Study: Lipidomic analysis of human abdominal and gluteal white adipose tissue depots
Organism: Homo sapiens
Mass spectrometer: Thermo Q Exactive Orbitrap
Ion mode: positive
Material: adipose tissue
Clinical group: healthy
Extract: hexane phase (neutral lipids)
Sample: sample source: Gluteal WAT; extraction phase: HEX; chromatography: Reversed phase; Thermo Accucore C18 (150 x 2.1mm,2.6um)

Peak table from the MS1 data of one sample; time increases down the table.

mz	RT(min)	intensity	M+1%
650.684	18.11	3.3e5	-
904.833	18.11	2.8e5	-
928.798	18.11	2.2e5	-
941.798	18.11	2.1e5	-
685.494	18.11	1.7e5	-
910.750	18.15	1.1e6	70
894.664	18.15	1.0e6	-
894.683	18.15	8.5e5	-
859.722	18.15	7.8e5	-
975.743	18.15	5.3e5	51
940.747	18.15	5.2e5	-
951.796	18.15	3.1e5	-
802.767	18.19	9.5e5	-
887.711	18.19	8.1e5	-
956.771	18.19	6.6e5	-
330.264	18.19	1.9e5	-
868.809	18.24	8.3e5	65
803.696	18.28	7.5e5	-
938.783	18.28	6.7e5	-
882.646	18.28	6.6e5	-
312.363	18.28	6.5e5	-
834.750	18.28	6.3e5	-
600.521	18.28	3.0e5	-
793.774	18.32	1.9e6	-
775.685	18.32	8.6e5	-
488.483	18.32	8.2e5	-
917.679	18.37	1.9e6	-
827.711	18.41	1.7e6	-
845.634	18.41	1.3e6	-
601.521	18.46	1.8e6	-
996.800	18.46	1.4e6	66
844.872	18.46	1.3e6	-
819.831	18.50	1.8e6	-
801.696	18.50	1.6e6	-
918.683	18.50	1.3e6	-
867.671	18.50	1.2e6	-
819.854	18.50	1.1e6	-
523.473	18.54	1.7e6	-
895.800	18.59	8.9e5	-
263.237	18.59	5.2e5	-
327.253	18.59	4.3e5	-
853.732	18.63	1.6e6	-
871.873	18.63	1.2e6	-
871.645	18.63	1.1e6	-
599.504	18.67	1.8e6	39
604.582	18.67	1.3e6	-
286.238	18.67	4.0e5	-
551.502	18.67	2.9e5	-
944.703	18.72	1.3e6	-
897.656	18.76	1.4e6	-
571.472	18.76	8.6e5	-
764.680	18.76	5.6e5	-
468.391	18.76	5.0e5	-
969.718	18.80	1.9e6	51
887.713	18.80	8.2e5	-
728.516	18.80	5.3e5	-
419.317	18.80	3.2e5	-
291.253	18.80	2.8e5	-
802.699	18.85	1.5e6	52
915.679	18.85	1.3e6	-
879.745	18.85	1.3e6	-
851.794	18.85	4.7e5	-
300.290	18.85	3.5e5	-
752.674	18.89	1.5e6	58
395.364	18.89	9.5e5	-
858.825	18.93	8.2e5	-
891.786	18.93	7.4e5	-
597.488	18.93	4.7e5	-
371.316	18.93	4.7e5	-
279.160	18.93	4.1e5	-
496.422	18.93	3.6e5	-
341.306	18.93	3.3e5	-
419.247	18.93	3.0e5	-
383.205	18.93	2.9e5	-
941.705	18.98	1.7e6	88
827.659	18.98	1.1e6	64
913.728	18.98	5.5e5	-
533.458	18.98	5.4e5	-
570.459	18.98	5.2e5	-
481.426	18.98	5.2e5	-
447.280	18.98	4.0e5	-
263.237	18.98	3.0e5	-
535.474	19.02	1.0e6	42
507.442	19.02	5.5e5	51
638.575	19.02	5.0e5	-
267.196	19.02	4.8e5	-
332.332	19.02	3.1e5	-
853.668	19.06	1.3e6	77
561.489	19.06	5.4e5	-
452.395	19.06	5.1e5	-
904.740	19.11	1.6e6	-
947.846	19.11	8.3e5	-
313.144	19.11	4.0e5	-
474.308	19.11	3.2e5	-
610.540	19.11	3.1e5	-
879.686	19.15	1.3e6	71
509.458	19.15	8.0e5	-
931.701	19.15	5.5e5	-
297.243	19.15	4.9e5	-
327.079	19.15	4.9e5	-
329.006	19.15	4.7e5	-
664.457	19.15	3.5e5	-
998.817	19.19	1.7e6	88
759.651	19.19	1.6e6	-
975.822	19.19	1.3e6	-
778.768	19.19	1.3e6	-
995.728	19.19	8.6e5	-
940.799	19.19	8.5e5	-
362.226	19.19	5.1e5	-
517.431	19.19	4.0e5	-
394.353	19.24	4.3e5	-
894.809	19.28	1.1e6	-
293.212	19.28	3.9e5	-
804.718	19.45	1.4e6	-
551.505	19.76	7.5e5	-
872.960	19.80	9.8e5	-
279.233	19.80	5.2e5	-
906.753	19.84	8.9e5	-
570.457	19.84	5.6e5	-
311.222	19.84	4.5e5	-
945.711	19.89	1.9e6	-
778.731	19.97	8.6e5	-
612.557	19.97	6.6e5	-
284.332	19.97	4.7e5	-
907.711	20.02	1.2e6	-
868.689	20.02	1.0e6	-
589.520	20.02	9.4e5	-
916.797	20.02	8.6e5	-
663.455	20.02	8.0e5	-
819.729	20.02	7.5e5	-
297.243	20.02	3.9e5	-
561.489	20.06	1.7e6	42
917.799	20.06	9.4e5	64
468.391	20.06	5.5e5	-
438.380	20.06	5.1e5	-
474.307	20.06	4.3e5	-
341.306	20.06	3.3e5	-
544.459	20.06	2.9e5	-
906.797	20.11	1.4e6	-
933.715	20.11	1.4e6	81
509.458	20.11	1.2e6	43
942.814	20.11	1.1e6	67
587.505	20.11	7.5e5	-
971.737	20.11	7.5e5	-
508.385	20.11	6.1e5	-
1000.831	20.11	5.1e5	-
464.359	20.11	5.0e5	-
950.917	20.15	1.4e6	-
792.710	20.15	1.0e6	45
251.186	20.15	1.0e6	-
843.746	20.15	9.7e5	-
829.668	20.15	9.5e5	-
917.758	20.15	9.1e5	-
934.787	20.15	7.7e5	-
391.285	20.19	1.8e6	32
997.743	20.19	1.4e6	76
446.276	20.19	1.0e6	-
516.427	20.19	9.1e5	-
452.323	20.19	8.6e5	-
269.212	20.19	4.9e5	-
355.285	20.19	4.5e5	-
482.406	20.19	4.1e5	-
881.783	20.24	1.6e6	-
963.819	20.24	9.6e5	70
940.825	20.32	1.1e6	-
845.743	20.32	9.7e5	-
854.764	20.32	9.7e5	-
855.766	20.37	8.8e5	-
339.290	20.37	7.1e5	-
831.743	20.50	1.9e6	-
870.706	20.50	1.0e6	-
875.929	20.71	1.7e6	-
843.689	20.71	1.4e6	-
830.761	20.71	1.4e6	-
805.727	20.71	1.2e6	-
875.626	20.76	1.4e6	-
438.380	20.80	5.5e5	-
263.238	20.85	5.5e5	-
869.704	20.89	1.8e6	64
552.412	20.89	7.1e5	-
889.897	20.93	1.9e6	-
889.879	20.98	1.2e6	-
970.844	20.98	9.1e5	-
921.723	20.98	8.8e5	-
958.793	20.98	7.8e5	-
297.243	20.98	3.5e5	-
964.835	21.02	8.8e5	-
794.724	21.02	8.1e5	-
884.807	21.02	7.9e5	-
488.396	21.02	6.4e5	-
863.679	21.06	1.9e6	-
882.792	21.06	1.6e6	-
516.427	21.06	8.8e5	-
863.630	21.06	8.1e5	-
863.926	21.06	7.4e5	-
870.792	21.06	6.5e5	-
269.212	21.06	5.7e5	-
526.433	21.06	5.5e5	-
935.729	21.11	1.9e6	52
863.903	21.11	1.7e6	-
